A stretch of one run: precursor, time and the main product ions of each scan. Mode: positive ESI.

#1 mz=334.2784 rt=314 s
mz=77.0392 rel=5, mz=80.0493 rel=18, mz=97.1025 rel=5, mz=120.0566 rel=4, mz=132.9339 rel=4, mz=156.0814 rel=4, mz=179.0698 rel=6, mz=190.0208 rel=4, mz=252.9368 rel=5, mz=334.2753 rel=100

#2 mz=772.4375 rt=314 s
mz=180.1004 rel=70, mz=303.1701 rel=97, mz=304.1740 rel=23, mz=345.1807 rel=8, mz=357.1803 rel=100, mz=358.1890 rel=31, mz=359.1953 rel=10, mz=482.2626 rel=70, mz=483.2682 rel=21, mz=647.3387 rel=29

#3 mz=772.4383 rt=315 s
mz=180.1013 rel=100, mz=181.1044 rel=8, mz=303.1700 rel=84, mz=304.1749 rel=9, mz=345.1798 rel=7, mz=357.1814 rel=91, mz=358.1845 rel=18, mz=482.2653 rel=59, mz=483.2649 rel=20, mz=648.3461 rel=8

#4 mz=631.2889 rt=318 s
mz=329.1176 rel=32, mz=347.1283 rel=100, mz=348.1256 rel=19, mz=359.1277 rel=21, mz=365.1382 rel=90, mz=366.1406 rel=24, mz=506.1928 rel=28, mz=508.2139 rel=40, mz=509.2163 rel=23, mz=631.2819 rel=78

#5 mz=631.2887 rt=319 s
mz=180.1002 rel=15, mz=329.1196 rel=44, mz=347.1280 rel=92, mz=348.1349 rel=17, mz=359.1276 rel=14, mz=365.1388 rel=82, mz=506.1947 rel=29, mz=508.2118 rel=28, mz=509.2200 rel=16, mz=631.2811 rel=100

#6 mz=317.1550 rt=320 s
mz=124.0757 rel=10, mz=180.1017 rel=100, mz=181.1053 rel=18, mz=204.0319 rel=15, mz=206.0480 rel=14, mz=222.0424 rel=18, mz=224.0594 rel=11, mz=240.0542 rel=16, mz=242.0688 rel=12, mz=258.0650 rel=8

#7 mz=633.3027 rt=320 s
mz=180.1026 rel=37, mz=329.1165 rel=33, mz=347.1276 rel=83, mz=349.1461 rel=35, mz=365.1390 rel=100, mz=367.1529 rel=58, mz=454.2013 rel=37, mz=508.2080 rel=44, mz=631.2818 rel=49, mz=633.2952 rel=83

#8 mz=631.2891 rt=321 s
mz=180.1001 rel=31, mz=329.1171 rel=70, mz=347.1289 rel=99, mz=348.1330 rel=25, mz=365.1393 rel=100, mz=366.1414 rel=23, mz=367.1508 rel=26, mz=506.1945 rel=22, mz=508.2126 rel=55, mz=509.2195 rel=16

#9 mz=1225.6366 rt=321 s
mz=615.3161 rel=30, mz=616.3195 rel=14, mz=631.2802 rel=41, mz=632.2848 rel=16, mz=633.2919 rel=10, mz=634.2860 rel=3, mz=637.2962 rel=31, mz=638.2995 rel=12, mz=1223.6067 rel=100, mz=1225.6216 rel=71

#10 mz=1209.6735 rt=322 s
mz=313.1530 rel=1, mz=325.1545 rel=1, mz=615.3152 rel=100, mz=616.3188 rel=38, mz=617.3278 rel=17, mz=618.3304 rel=6, mz=619.3378 rel=1

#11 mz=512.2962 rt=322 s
mz=180.1012 rel=93, mz=303.1700 rel=100, mz=304.1746 rel=16, mz=316.1446 rel=48, mz=317.1492 rel=12, mz=329.1165 rel=35, mz=347.1273 rel=64, mz=348.1343 rel=14, mz=365.1387 rel=73, mz=366.1415 rel=12

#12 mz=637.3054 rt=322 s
mz=224.0653 rel=40, mz=313.1497 rel=29, mz=335.1333 rel=100, mz=336.1396 rel=20, mz=347.1345 rel=41, mz=387.1292 rel=42, mz=388.1364 rel=15, mz=512.2101 rel=32, mz=617.2875 rel=34, mz=634.2975 rel=13

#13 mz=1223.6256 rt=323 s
mz=615.3219 rel=14, mz=631.2793 rel=28, mz=632.2848 rel=18, mz=633.3027 rel=8, mz=637.3014 rel=20, mz=639.3180 rel=3, mz=659.2813 rel=3, mz=1223.6075 rel=100

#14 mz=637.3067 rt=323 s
mz=224.0662 rel=46, mz=313.1531 rel=16, mz=335.1327 rel=100, mz=336.1366 rel=17, mz=347.1304 rel=49, mz=348.1367 rel=15, mz=387.1270 rel=55, mz=512.2133 rel=33, mz=617.2903 rel=38, mz=634.2920 rel=16

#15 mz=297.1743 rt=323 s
mz=124.0746 rel=21, mz=125.0835 rel=41, mz=126.0897 rel=31, mz=131.0730 rel=76, mz=136.0733 rel=18, mz=154.0748 rel=71, mz=164.0692 rel=16, mz=166.0864 rel=89, mz=179.0941 rel=21, mz=180.1019 rel=100

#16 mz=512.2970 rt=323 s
mz=180.1009 rel=100, mz=181.1071 rel=15, mz=303.1693 rel=75, mz=304.1743 rel=19, mz=316.1435 rel=31, mz=329.1222 rel=30, mz=330.1229 rel=12, mz=347.1291 rel=63, mz=348.1292 rel=18, mz=365.1374 rel=47

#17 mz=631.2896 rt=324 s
mz=180.1006 rel=29, mz=329.1170 rel=48, mz=347.1278 rel=91, mz=348.1302 rel=17, mz=359.1208 rel=18, mz=365.1379 rel=100, mz=366.1401 rel=20, mz=367.1538 rel=16, mz=454.2037 rel=17, mz=508.2112 rel=36

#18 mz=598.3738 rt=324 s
mz=124.0757 rel=2, mz=180.1017 rel=100, mz=181.1051 rel=17, mz=182.1076 rel=2, mz=303.1707 rel=24, mz=304.1739 rel=8, mz=305.1835 rel=6, mz=345.1812 rel=2, mz=470.2639 rel=4, mz=471.2683 rel=1

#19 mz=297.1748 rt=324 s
mz=120.0795 rel=14, mz=124.0752 rel=23, mz=125.0828 rel=38, mz=126.0922 rel=39, mz=131.0727 rel=45, mz=132.0809 rel=19, mz=140.0782 rel=14, mz=154.0744 rel=64, mz=166.0853 rel=100, mz=180.1003 rel=78

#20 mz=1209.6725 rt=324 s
mz=313.1485 rel=2, mz=595.3450 rel=3, mz=615.3168 rel=100, mz=616.2150 rel=3, mz=616.3174 rel=40, mz=617.3278 rel=30, mz=618.3272 rel=10, mz=619.3497 rel=10

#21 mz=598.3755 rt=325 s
mz=124.0751 rel=2, mz=126.0913 rel=2, mz=180.1016 rel=100, mz=181.1050 rel=16, mz=182.1073 rel=4, mz=303.1703 rel=18, mz=304.1716 rel=8, mz=305.1826 rel=5, mz=345.1802 rel=2, mz=470.2641 rel=3

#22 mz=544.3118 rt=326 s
mz=121.0938 rel=3, mz=142.9379 rel=14, mz=162.1117 rel=100, mz=163.1170 rel=13, mz=180.1110 rel=5, mz=365.1346 rel=3, mz=383.1989 rel=4, mz=415.1088 rel=3, mz=465.2585 rel=3, mz=485.2376 rel=6

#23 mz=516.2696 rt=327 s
mz=429.2313 rel=29, mz=430.2369 rel=8, mz=431.2462 rel=3, mz=447.2417 rel=33, mz=448.2448 rel=7, mz=449.2552 rel=3, mz=465.2519 rel=100, mz=466.2543 rel=25, mz=467.2545 rel=7, mz=493.2446 rel=3

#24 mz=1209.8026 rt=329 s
mz=413.2619 rel=3, mz=435.2503 rel=5, mz=819.5088 rel=100, mz=820.5125 rel=51, mz=821.5192 rel=21, mz=822.5168 rel=6, mz=823.5110 rel=4, mz=824.4978 rel=3, mz=825.5151 rel=4, mz=1209.7856 rel=7

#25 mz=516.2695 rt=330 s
mz=429.2327 rel=29, mz=430.2344 rel=8, mz=431.2463 rel=4, mz=447.2419 rel=29, mz=448.2449 rel=9, mz=449.2422 rel=3, mz=465.2520 rel=100, mz=466.2535 rel=25, mz=467.2603 rel=6, mz=493.2448 rel=4

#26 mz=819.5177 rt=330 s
mz=413.2603 rel=5, mz=435.2587 rel=10, mz=447.2430 rel=11, mz=448.2417 rel=6, mz=465.2546 rel=25, mz=608.7359 rel=5, mz=624.3847 rel=7, mz=819.5132 rel=100

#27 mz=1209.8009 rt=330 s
mz=155.0706 rel=4, mz=413.2581 rel=4, mz=414.2638 rel=5, mz=819.5078 rel=100, mz=820.5126 rel=32, mz=821.5159 rel=12, mz=822.5172 rel=7, mz=1209.7861 rel=4

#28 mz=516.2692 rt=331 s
mz=429.2296 rel=26, mz=430.2310 rel=8, mz=431.2422 rel=3, mz=447.2394 rel=33, mz=448.2486 rel=8, mz=449.2411 rel=2, mz=465.2516 rel=100, mz=466.2577 rel=24, mz=467.2627 rel=3, mz=468.2601 rel=2

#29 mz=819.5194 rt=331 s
mz=141.0730 rel=5, mz=226.9560 rel=6, mz=230.0900 rel=6, mz=425.2260 rel=7, mz=435.2580 rel=6, mz=465.2475 rel=22, mz=815.5000 rel=6, mz=819.5081 rel=100

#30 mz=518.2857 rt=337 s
mz=395.2254 rel=21, mz=413.2370 rel=65, mz=414.2419 rel=17, mz=431.2474 rel=100, mz=432.2503 rel=24, mz=447.2402 rel=11, mz=449.2568 rel=92, mz=450.2629 rel=21, mz=467.2676 rel=63, mz=468.2725 rel=19

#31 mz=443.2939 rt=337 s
mz=153.0989 rel=8, mz=181.0927 rel=6, mz=235.1066 rel=11, mz=425.2791 rel=6, mz=443.2888 rel=100

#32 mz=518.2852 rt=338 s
mz=413.2341 rel=17, mz=429.2296 rel=59, mz=430.2329 rel=23, mz=431.2459 rel=43, mz=447.2408 rel=98, mz=448.2449 rel=19, mz=449.2552 rel=46, mz=465.2519 rel=100, mz=466.2579 rel=18, mz=467.2705 rel=31

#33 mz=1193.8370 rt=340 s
mz=413.2668 rel=100, mz=414.2703 rel=25, mz=415.2723 rel=4, mz=431.2769 rel=4, mz=605.3972 rel=6, mz=605.8992 rel=4, mz=803.5442 rel=94, mz=804.5476 rel=51, mz=805.5506 rel=14, mz=806.5524 rel=3

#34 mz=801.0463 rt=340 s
mz=391.2836 rel=6, mz=392.2878 rel=1, mz=413.2665 rel=100, mz=414.2701 rel=21, mz=415.2733 rel=2, mz=431.2762 rel=4, mz=605.3963 rel=16, mz=605.8989 rel=11, mz=606.4001 rel=5, mz=606.9006 rel=2

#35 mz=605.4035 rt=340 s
mz=309.2583 rel=12, mz=355.2636 rel=23, mz=373.2736 rel=27, mz=392.2477 rel=10, mz=401.2523 rel=40, mz=401.7538 rel=18, mz=410.2575 rel=100, mz=410.7604 rel=49, mz=411.2596 rel=15, mz=605.3957 rel=80

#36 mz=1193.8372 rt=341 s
mz=413.2667 rel=89, mz=414.2701 rel=25, mz=415.2711 rel=5, mz=431.2759 rel=4, mz=605.4068 rel=2, mz=605.8973 rel=3, mz=803.5421 rel=100, mz=804.5472 rel=51, mz=805.5523 rel=17, mz=806.5480 rel=3

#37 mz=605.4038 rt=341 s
mz=355.2621 rel=23, mz=373.2755 rel=29, mz=391.2845 rel=13, mz=401.2537 rel=39, mz=401.7540 rel=14, mz=409.2517 rel=13, mz=410.2561 rel=100, mz=410.7581 rel=49, mz=411.2620 rel=13, mz=605.3980 rel=82

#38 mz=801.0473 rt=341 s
mz=391.2846 rel=5, mz=411.2503 rel=9, mz=412.2538 rel=2, mz=413.2661 rel=100, mz=414.2690 rel=21, mz=415.2730 rel=3, mz=431.2783 rel=3, mz=605.3953 rel=8, mz=605.8958 rel=6, mz=606.4007 rel=3

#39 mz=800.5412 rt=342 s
mz=411.2504 rel=100, mz=412.2540 rel=25, mz=413.2656 rel=57, mz=414.2695 rel=13, mz=431.2763 rel=2, mz=603.3797 rel=4, mz=603.8835 rel=3, mz=604.3862 rel=7, mz=604.8869 rel=5, mz=605.3928 rel=3

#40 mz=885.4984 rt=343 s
mz=142.9357 rel=13, mz=496.2253 rel=11, mz=501.2225 rel=9, mz=525.1815 rel=53, mz=526.1852 rel=21, mz=527.1918 rel=13, mz=543.1930 rel=100, mz=544.1972 rel=30, mz=545.2104 rel=47, mz=839.4708 rel=10

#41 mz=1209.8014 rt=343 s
mz=815.4838 rel=25, mz=816.4790 rel=28, mz=817.4897 rel=100, mz=818.4972 rel=73, mz=819.5040 rel=39, mz=820.5127 rel=17, mz=821.4938 rel=72, mz=822.4955 rel=29, mz=823.5064 rel=61, mz=824.5121 rel=27

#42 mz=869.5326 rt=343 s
mz=411.2503 rel=100, mz=412.2546 rel=25, mz=413.2676 rel=22, mz=414.2723 rel=6, mz=429.2674 rel=6, mz=476.7042 rel=4, mz=477.2207 rel=3, mz=480.3476 rel=3, mz=481.3570 rel=3, mz=497.1844 rel=3

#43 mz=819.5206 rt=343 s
mz=371.2575 rel=81, mz=411.2493 rel=70, mz=427.2209 rel=66, mz=429.2591 rel=56, mz=433.2353 rel=100, mz=445.2261 rel=57, mz=622.3514 rel=78, mz=815.4762 rel=78, mz=816.4807 rel=74, mz=817.4883 rel=58

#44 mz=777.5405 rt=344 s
mz=325.2527 rel=20, mz=326.2564 rel=5, mz=353.2476 rel=9, mz=355.2629 rel=6, mz=371.2578 rel=100, mz=372.2617 rel=26, mz=373.2713 rel=11, mz=389.2684 rel=22, mz=390.2721 rel=6, mz=391.2823 rel=5

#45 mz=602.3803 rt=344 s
mz=371.2592 rel=9, mz=408.2415 rel=18, mz=408.7449 rel=12, mz=409.2492 rel=8, mz=417.2480 rel=14, mz=418.2531 rel=7, mz=426.2523 rel=100, mz=426.7543 rel=52, mz=427.2561 rel=18, mz=427.7569 rel=5

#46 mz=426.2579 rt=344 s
mz=285.2378 rel=37, mz=307.2432 rel=25, mz=325.2539 rel=81, mz=335.2372 rel=26, mz=353.2504 rel=38, mz=371.2576 rel=65, mz=408.2409 rel=100, mz=409.2477 rel=39, mz=417.2457 rel=66, mz=417.7495 rel=37

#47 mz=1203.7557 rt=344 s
mz=621.3466 rel=2, mz=815.4770 rel=100, mz=815.9825 rel=3, mz=816.4795 rel=55, mz=817.4865 rel=30, mz=818.4943 rel=11, mz=819.4857 rel=4, mz=821.4938 rel=11, mz=833.4903 rel=4, mz=1203.7410 rel=4

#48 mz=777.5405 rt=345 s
mz=325.2526 rel=20, mz=326.2567 rel=4, mz=353.2458 rel=10, mz=355.2628 rel=4, mz=371.2579 rel=100, mz=372.2617 rel=27, mz=373.2725 rel=8, mz=389.2690 rel=21, mz=390.2704 rel=6, mz=391.2809 rel=4

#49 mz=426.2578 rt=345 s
mz=285.2450 rel=27, mz=307.2465 rel=10, mz=325.2542 rel=36, mz=353.2482 rel=13, mz=371.2574 rel=24, mz=408.2432 rel=53, mz=408.7456 rel=20, mz=417.2460 rel=18, mz=417.7458 rel=16, mz=426.2537 rel=100

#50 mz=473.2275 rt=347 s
mz=165.0890 rel=9, mz=411.2404 rel=8, mz=427.2176 rel=53, mz=428.2230 rel=17, mz=436.2211 rel=10, mz=445.2259 rel=100, mz=446.2295 rel=33, mz=447.2382 rel=11, mz=463.2359 rel=19, mz=471.3063 rel=30

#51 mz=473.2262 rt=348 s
mz=137.0963 rel=9, mz=165.0919 rel=21, mz=427.2135 rel=36, mz=428.2174 rel=13, mz=445.2272 rel=100, mz=446.2302 rel=37, mz=447.2463 rel=17, mz=463.2357 rel=18, mz=464.2361 rel=9, mz=471.3080 rel=21

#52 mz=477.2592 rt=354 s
mz=135.1140 rel=4, mz=395.2244 rel=8, mz=396.2318 rel=9, mz=411.2047 rel=4, mz=413.2325 rel=22, mz=431.2474 rel=65, mz=432.2543 rel=20, mz=449.2579 rel=100, mz=450.2629 rel=18, mz=467.2663 rel=18

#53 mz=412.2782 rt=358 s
mz=163.1477 rel=6, mz=195.1394 rel=4, mz=221.1527 rel=6, mz=247.1688 rel=4, mz=275.2004 rel=5, mz=321.2601 rel=4, mz=339.2669 rel=5, mz=357.2794 rel=100, mz=358.2830 rel=20, mz=395.2263 rel=4

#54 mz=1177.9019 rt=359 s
mz=357.2792 rel=69, mz=358.2828 rel=16, mz=375.2898 rel=35, mz=376.2931 rel=9, mz=393.3009 rel=6, mz=767.5823 rel=10, mz=768.5878 rel=5, mz=785.5938 rel=100, mz=786.5974 rel=54, mz=787.6016 rel=15

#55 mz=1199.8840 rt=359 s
mz=413.2669 rel=16, mz=414.2695 rel=4, mz=415.2823 rel=67, mz=416.2859 rel=16, mz=433.2930 rel=10, mz=608.4191 rel=4, mz=805.5590 rel=5, mz=807.5756 rel=100, mz=808.5793 rel=51, mz=809.5820 rel=14

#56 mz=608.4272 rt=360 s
mz=357.2790 rel=100, mz=358.2824 rel=23, mz=402.2599 rel=11, mz=410.2572 rel=22, mz=410.7599 rel=10, mz=411.2654 rel=20, mz=411.7674 rel=12, mz=412.2698 rel=9, mz=447.2415 rel=10, mz=608.4188 rel=7

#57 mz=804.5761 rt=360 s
mz=357.2787 rel=5, mz=413.2663 rel=100, mz=414.2701 rel=25, mz=415.2815 rel=57, mz=416.2853 rel=10, mz=433.2928 rel=9, mz=607.4114 rel=11, mz=607.9144 rel=8, mz=608.4188 rel=15, mz=608.9209 rel=11

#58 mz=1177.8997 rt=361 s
mz=357.2793 rel=91, mz=358.2826 rel=22, mz=375.2896 rel=44, mz=376.2923 rel=12, mz=767.5847 rel=9, mz=783.5762 rel=25, mz=784.5797 rel=15, mz=785.5932 rel=100, mz=786.5966 rel=51, mz=787.6005 rel=14

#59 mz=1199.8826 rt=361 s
mz=413.2664 rel=100, mz=414.2702 rel=27, mz=415.2817 rel=74, mz=416.2846 rel=17, mz=433.2928 rel=12, mz=805.5597 rel=20, mz=806.5602 rel=14, mz=807.5748 rel=99, mz=808.5785 rel=50, mz=809.5817 rel=11

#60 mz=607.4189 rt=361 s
mz=357.2784 rel=100, mz=358.2802 rel=26, mz=402.2610 rel=12, mz=402.7609 rel=8, mz=410.2578 rel=90, mz=410.7579 rel=41, mz=411.2640 rel=37, mz=411.7660 rel=25, mz=412.2677 rel=10, mz=447.2389 rel=12

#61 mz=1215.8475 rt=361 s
mz=819.5070 rel=25, mz=820.5099 rel=12, mz=821.5226 rel=100, mz=822.5281 rel=50, mz=823.5386 rel=96, mz=824.5414 rel=40, mz=825.5368 rel=24, mz=827.5405 rel=28, mz=828.5379 rel=13, mz=829.5535 rel=13

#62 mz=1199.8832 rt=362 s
mz=413.2655 rel=69, mz=414.2691 rel=18, mz=415.2816 rel=85, mz=416.2845 rel=26, mz=433.2932 rel=11, mz=805.5569 rel=17, mz=806.5632 rel=10, mz=807.5731 rel=100, mz=808.5763 rel=46, mz=809.5796 rel=16

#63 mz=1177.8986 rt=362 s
mz=357.2787 rel=100, mz=358.2819 rel=31, mz=375.2896 rel=44, mz=376.2917 rel=14, mz=393.3046 rel=15, mz=767.5786 rel=13, mz=783.5828 rel=15, mz=785.5930 rel=90, mz=786.5959 rel=53, mz=787.5982 rel=17

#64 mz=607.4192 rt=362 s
mz=357.2785 rel=100, mz=358.2810 rel=24, mz=402.2589 rel=11, mz=402.7613 rel=7, mz=410.2578 rel=34, mz=410.7645 rel=13, mz=411.2632 rel=24, mz=411.7655 rel=10, mz=412.2673 rel=13, mz=447.2404 rel=9

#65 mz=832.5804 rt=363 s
mz=299.2575 rel=62, mz=300.2607 rel=15, mz=357.2775 rel=6, mz=379.2270 rel=10, mz=422.2648 rel=24, mz=423.2739 rel=6, mz=437.2599 rel=17, mz=440.2754 rel=100, mz=441.2801 rel=29, mz=442.2822 rel=6

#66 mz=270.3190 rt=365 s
mz=102.1264 rel=14, mz=118.9171 rel=8, mz=136.9270 rel=8, mz=167.0025 rel=7, mz=186.2205 rel=100

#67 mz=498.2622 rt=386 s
mz=124.0384 rel=100, mz=167.9809 rel=4, mz=198.9739 rel=4, mz=407.1914 rel=6, mz=424.0219 rel=4, mz=431.3745 rel=4, mz=437.2044 rel=7, mz=438.2082 rel=6, mz=455.2227 rel=4, mz=498.2576 rel=26

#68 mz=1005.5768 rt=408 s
mz=621.4053 rel=4, mz=621.9130 rel=4, mz=629.2681 rel=27, mz=630.2704 rel=14, mz=631.2788 rel=4, mz=647.2754 rel=100, mz=648.2794 rel=23, mz=649.2856 rel=14, mz=791.5609 rel=3, mz=792.0639 rel=2

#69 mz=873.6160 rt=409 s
mz=415.2543 rel=44, mz=433.2599 rel=19, mz=451.2701 rel=32, mz=791.5495 rel=41, mz=792.5515 rel=24, mz=809.5607 rel=100, mz=810.5605 rel=46, mz=811.5758 rel=21, mz=827.5718 rel=45, mz=828.5842 rel=32

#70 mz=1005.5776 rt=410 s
mz=629.2670 rel=27, mz=630.2678 rel=10, mz=631.2730 rel=5, mz=632.2701 rel=3, mz=647.2734 rel=100, mz=648.2758 rel=36, mz=649.2864 rel=13, mz=650.2955 rel=3, mz=651.2656 rel=4

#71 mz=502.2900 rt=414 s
mz=397.2425 rel=26, mz=398.2427 rel=5, mz=415.2522 rel=65, mz=416.2589 rel=13, mz=433.2614 rel=71, mz=434.2676 rel=22, mz=435.2646 rel=5, mz=451.2719 rel=100, mz=452.2776 rel=27, mz=453.2763 rel=5

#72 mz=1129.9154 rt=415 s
mz=341.2837 rel=8, mz=342.2870 rel=2, mz=359.2944 rel=100, mz=360.2976 rel=26, mz=361.3005 rel=4, mz=717.5820 rel=2, mz=735.5919 rel=6, mz=736.5953 rel=3, mz=753.6022 rel=11, mz=754.6060 rel=6

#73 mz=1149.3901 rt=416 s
mz=399.2866 rel=100, mz=400.2903 rel=27, mz=587.4348 rel=27, mz=587.9380 rel=17, mz=772.5757 rel=76, mz=773.0770 rel=83, mz=773.5803 rel=45, mz=774.0814 rel=19, mz=775.5841 rel=52, mz=776.5878 rel=26

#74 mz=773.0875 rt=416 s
mz=341.2833 rel=2, mz=359.2946 rel=16, mz=360.2976 rel=4, mz=399.2869 rel=100, mz=400.2910 rel=22, mz=401.2929 rel=3, mz=557.4103 rel=2, mz=557.9124 rel=2, mz=755.5266 rel=4, mz=756.5299 rel=2

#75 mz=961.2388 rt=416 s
mz=359.2946 rel=61, mz=399.2864 rel=100, mz=400.2890 rel=27, mz=587.4351 rel=52, mz=587.9363 rel=35, mz=736.5544 rel=17, mz=737.0601 rel=17, mz=772.5747 rel=28, mz=773.0801 rel=27, mz=773.5806 rel=14

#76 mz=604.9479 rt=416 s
mz=149.1315 rel=8, mz=163.1474 rel=12, mz=249.1849 rel=7, mz=263.2000 rel=7, mz=341.2848 rel=8, mz=357.2799 rel=12, mz=359.2940 rel=100, mz=360.2978 rel=25, mz=415.2532 rel=16, mz=433.2626 rel=18

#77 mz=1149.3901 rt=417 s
mz=399.2875 rel=100, mz=400.2893 rel=28, mz=587.4355 rel=14, mz=587.9375 rel=11, mz=772.5745 rel=60, mz=773.0757 rel=54, mz=773.5822 rel=35, mz=774.0767 rel=12, mz=775.5835 rel=59, mz=776.5885 rel=26

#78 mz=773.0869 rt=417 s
mz=341.2820 rel=2, mz=359.2961 rel=18, mz=360.2976 rel=5, mz=399.2864 rel=100, mz=400.2897 rel=19, mz=401.2911 rel=3, mz=557.4106 rel=2, mz=557.9123 rel=2, mz=755.5349 rel=5, mz=756.5267 rel=3

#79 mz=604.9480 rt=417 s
mz=163.1473 rel=6, mz=209.1530 rel=6, mz=341.2855 rel=9, mz=357.2773 rel=14, mz=359.2935 rel=100, mz=360.2973 rel=30, mz=415.2510 rel=17, mz=433.2622 rel=14, mz=434.2661 rel=5, mz=451.2736 rel=7

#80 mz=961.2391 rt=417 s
mz=359.2936 rel=100, mz=360.3000 rel=28, mz=399.2850 rel=80, mz=587.4345 rel=36, mz=587.9354 rel=30, mz=736.5541 rel=21, mz=737.0538 rel=24, mz=764.0710 rel=22, mz=772.5714 rel=20, mz=773.0743 rel=28

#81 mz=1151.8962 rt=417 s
mz=359.2942 rel=20, mz=399.2869 rel=100, mz=400.2890 rel=24, mz=401.2912 rel=4, mz=736.5550 rel=5, mz=763.5715 rel=5, mz=772.5757 rel=5, mz=773.0784 rel=7, mz=773.5800 rel=5, mz=775.5851 rel=8

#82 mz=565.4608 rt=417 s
mz=109.0998 rel=7, mz=135.1195 rel=7, mz=149.1310 rel=12, mz=245.2226 rel=8, mz=249.1906 rel=7, mz=323.2764 rel=10, mz=341.2868 rel=23, mz=342.2885 rel=14, mz=359.2935 rel=100, mz=360.2960 rel=26

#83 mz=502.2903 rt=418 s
mz=124.0397 rel=8, mz=397.2404 rel=33, mz=398.2436 rel=11, mz=415.2510 rel=62, mz=416.2568 rel=17, mz=433.2617 rel=83, mz=434.2654 rel=23, mz=451.2722 rel=100, mz=452.2766 rel=29, mz=499.3739 rel=6

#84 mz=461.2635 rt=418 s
mz=149.0940 rel=16, mz=165.0900 rel=11, mz=397.2390 rel=59, mz=398.2422 rel=20, mz=415.2514 rel=65, mz=416.2534 rel=33, mz=433.2635 rel=95, mz=434.2630 rel=17, mz=451.2744 rel=100, mz=452.2773 rel=43

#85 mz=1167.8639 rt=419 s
mz=359.3027 rel=4, mz=791.4534 rel=4, mz=791.5475 rel=100, mz=792.0499 rel=17, mz=792.5556 rel=57, mz=793.5590 rel=18, mz=794.5562 rel=8, mz=797.5756 rel=6

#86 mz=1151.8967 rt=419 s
mz=359.2939 rel=11, mz=399.2877 rel=100, mz=400.2901 rel=31, mz=401.2981 rel=6, mz=736.5597 rel=4, mz=737.0579 rel=5, mz=737.5657 rel=5, mz=772.5659 rel=5, mz=775.5905 rel=11, mz=776.5914 rel=7

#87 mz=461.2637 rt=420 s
mz=165.0908 rel=21, mz=397.2417 rel=44, mz=398.2494 rel=12, mz=415.2504 rel=71, mz=416.2625 rel=12, mz=433.2611 rel=74, mz=434.2665 rel=38, mz=451.2746 rel=100, mz=452.2740 rel=32, mz=453.2657 rel=6

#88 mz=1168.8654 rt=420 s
mz=415.2555 rel=5, mz=791.5482 rel=100, mz=792.5501 rel=52, mz=793.5549 rel=19, mz=794.5553 rel=9, mz=797.5699 rel=13, mz=798.5739 rel=5

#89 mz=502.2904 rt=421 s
mz=124.0388 rel=12, mz=397.2402 rel=28, mz=398.2416 rel=9, mz=415.2510 rel=54, mz=416.2574 rel=14, mz=431.2447 rel=8, mz=433.2626 rel=81, mz=434.2660 rel=27, mz=451.2744 rel=100, mz=452.2767 rel=32

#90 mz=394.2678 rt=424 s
mz=147.1172 rel=28, mz=149.1318 rel=21, mz=161.1325 rel=15, mz=175.1465 rel=16, mz=195.1369 rel=24, mz=235.1703 rel=17, mz=321.2585 rel=18, mz=339.2675 rel=15, mz=357.2779 rel=100, mz=358.2819 rel=17

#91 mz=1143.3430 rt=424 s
mz=375.2915 rel=8, mz=397.2724 rel=100, mz=398.2751 rel=27, mz=581.4056 rel=11, mz=749.5712 rel=24, mz=750.5702 rel=13, mz=768.5402 rel=9, mz=771.5496 rel=15, mz=787.5200 rel=22, mz=788.5257 rel=22

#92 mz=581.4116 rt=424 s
mz=339.2650 rel=27, mz=340.2689 rel=12, mz=357.2784 rel=100, mz=358.2830 rel=27, mz=375.2872 rel=16, mz=376.2925 rel=8, mz=397.2691 rel=40, mz=413.2377 rel=10, mz=431.2443 rel=15, mz=449.2581 rel=47

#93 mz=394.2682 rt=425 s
mz=81.0735 rel=55, mz=147.1164 rel=55, mz=161.1313 rel=68, mz=261.1880 rel=55, mz=321.2531 rel=39, mz=339.2711 rel=53, mz=340.2659 rel=52, mz=357.2825 rel=100, mz=358.2773 rel=95, mz=387.2555 rel=42

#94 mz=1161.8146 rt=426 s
mz=398.2738 rel=7, mz=419.2470 rel=6, mz=736.8651 rel=5, mz=787.5158 rel=100, mz=788.0190 rel=8, mz=788.5186 rel=71, mz=789.5261 rel=11, mz=790.5400 rel=8, mz=793.5340 rel=18

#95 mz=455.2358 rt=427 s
mz=147.1154 rel=7, mz=149.1312 rel=9, mz=165.0899 rel=44, mz=397.2726 rel=20, mz=413.2378 rel=36, mz=431.2456 rel=62, mz=432.2475 rel=8, mz=449.2580 rel=100, mz=450.2539 rel=25, mz=451.2666 rel=11

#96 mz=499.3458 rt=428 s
mz=155.0091 rel=9, mz=413.2361 rel=45, mz=431.2483 rel=46, mz=432.2509 rel=15, mz=449.2594 rel=100, mz=450.2606 rel=18, mz=481.3321 rel=23, mz=482.3282 rel=7, mz=497.3282 rel=9, mz=499.3413 rel=80

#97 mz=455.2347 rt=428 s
mz=83.0873 rel=5, mz=137.0956 rel=8, mz=149.0949 rel=5, mz=165.0907 rel=100, mz=339.2188 rel=13, mz=357.2306 rel=10, mz=431.2421 rel=12, mz=449.2510 rel=15, mz=450.2661 rel=7, mz=453.2874 rel=5

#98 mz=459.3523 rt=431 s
mz=137.0971 rel=15, mz=165.0908 rel=100, mz=166.0932 rel=15, mz=175.0747 rel=8, mz=321.2109 rel=9, mz=340.2210 rel=6, mz=345.2311 rel=6, mz=357.2322 rel=5, mz=449.2565 rel=6, mz=457.2951 rel=18

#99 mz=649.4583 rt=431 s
mz=318.8991 rel=33, mz=346.2680 rel=100

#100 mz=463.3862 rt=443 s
mz=91.9780 rel=3, mz=121.0646 rel=3, mz=137.0953 rel=3, mz=165.0908 rel=100, mz=166.0942 rel=14, mz=191.1067 rel=3, mz=205.1248 rel=3, mz=274.9052 rel=3, mz=312.2368 rel=3, mz=380.2958 rel=6

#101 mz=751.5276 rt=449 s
mz=751.5183 rel=100

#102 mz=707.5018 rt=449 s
mz=283.2624 rel=5, mz=460.8887 rel=4, mz=707.4930 rel=100

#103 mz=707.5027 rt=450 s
mz=289.1551 rel=3, mz=610.5587 rel=3, mz=704.9458 rel=3, mz=707.4963 rel=100

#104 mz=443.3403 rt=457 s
mz=80.9465 rel=99, mz=159.1183 rel=100, mz=191.1031 rel=77, mz=315.2319 rel=77

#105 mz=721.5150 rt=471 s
mz=86.1046 rel=5, mz=721.5096 rel=100

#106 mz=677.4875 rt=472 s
mz=677.4791 rel=100

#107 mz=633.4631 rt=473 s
mz=633.3602 rel=6, mz=633.4579 rel=100

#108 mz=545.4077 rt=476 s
mz=545.4013 rel=100

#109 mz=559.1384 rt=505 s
mz=224.0633 rel=3, mz=227.0348 rel=3, mz=300.0657 rel=2, mz=301.0500 rel=3, mz=301.2030 rel=4, mz=357.0661 rel=3, mz=358.0652 rel=3, mz=559.1301 rel=100

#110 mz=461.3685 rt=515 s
mz=81.0687 rel=8, mz=109.1016 rel=15, mz=123.0860 rel=6, mz=137.0995 rel=5, mz=139.0767 rel=6, mz=165.0906 rel=100, mz=166.0946 rel=10, mz=233.1609 rel=6, mz=416.3527 rel=5

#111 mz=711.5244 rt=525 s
mz=64.9793 rel=4, mz=80.9501 rel=6, mz=337.2344 rel=16, mz=338.2446 rel=5, mz=363.1904 rel=4, mz=677.4335 rel=5, mz=711.5201 rel=100

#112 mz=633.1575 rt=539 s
mz=223.0618 rel=2, mz=269.1367 rel=2, mz=281.0558 rel=3, mz=288.0125 rel=2, mz=301.0586 rel=4, mz=356.0697 rel=2, mz=357.0680 rel=2, mz=633.1522 rel=100

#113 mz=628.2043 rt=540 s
mz=223.0635 rel=100, mz=225.0453 rel=21, mz=285.0125 rel=24, mz=299.0581 rel=41, mz=355.0717 rel=97, mz=356.0710 rel=45, mz=359.0326 rel=34, mz=371.1039 rel=20, mz=372.1032 rel=21, mz=429.0879 rel=22

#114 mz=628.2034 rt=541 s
mz=207.0325 rel=29, mz=223.0631 rel=78, mz=285.0105 rel=36, mz=299.0619 rel=56, mz=331.1034 rel=29, mz=355.0685 rel=100, mz=356.0712 rel=37, mz=357.0721 rel=22, mz=359.0273 rel=30, mz=371.0977 rel=21

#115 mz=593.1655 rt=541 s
mz=73.0455 rel=7, mz=92.0574 rel=6, mz=184.8940 rel=5, mz=207.0340 rel=6, mz=289.1564 rel=6, mz=299.0602 rel=5, mz=301.1559 rel=100, mz=302.1577 rel=79, mz=303.1596 rel=22, mz=355.0707 rel=5

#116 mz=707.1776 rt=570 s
mz=223.0620 rel=2, mz=266.9896 rel=1, mz=299.0707 rel=1, mz=342.7737 rel=1, mz=355.0663 rel=1, mz=356.0823 rel=1, mz=357.0732 rel=1, mz=373.0981 rel=1, mz=429.0889 rel=1, mz=707.1687 rel=100

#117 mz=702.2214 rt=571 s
mz=223.0626 rel=36, mz=297.0797 rel=25, mz=299.0624 rel=19, mz=300.0588 rel=18, mz=341.0205 rel=23, mz=355.0703 rel=100, mz=356.0689 rel=34, mz=359.0304 rel=51, mz=372.0935 rel=21, mz=429.0979 rel=33

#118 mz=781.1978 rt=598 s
mz=73.0481 rel=4, mz=299.0634 rel=6, mz=341.0208 rel=3, mz=355.0708 rel=7, mz=356.0694 rel=7, mz=357.0691 rel=6, mz=358.0665 rel=3, mz=372.1026 rel=5, mz=373.0965 rel=4, mz=781.1874 rel=100

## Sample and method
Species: Homo sapiens
Acquired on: maXis
Preparation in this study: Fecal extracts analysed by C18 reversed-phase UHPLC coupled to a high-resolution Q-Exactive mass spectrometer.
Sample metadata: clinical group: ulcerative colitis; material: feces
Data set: IBD Severity Part 2 Human Samples
Tags: Human, IBD, Fecal, Serum
MassIVE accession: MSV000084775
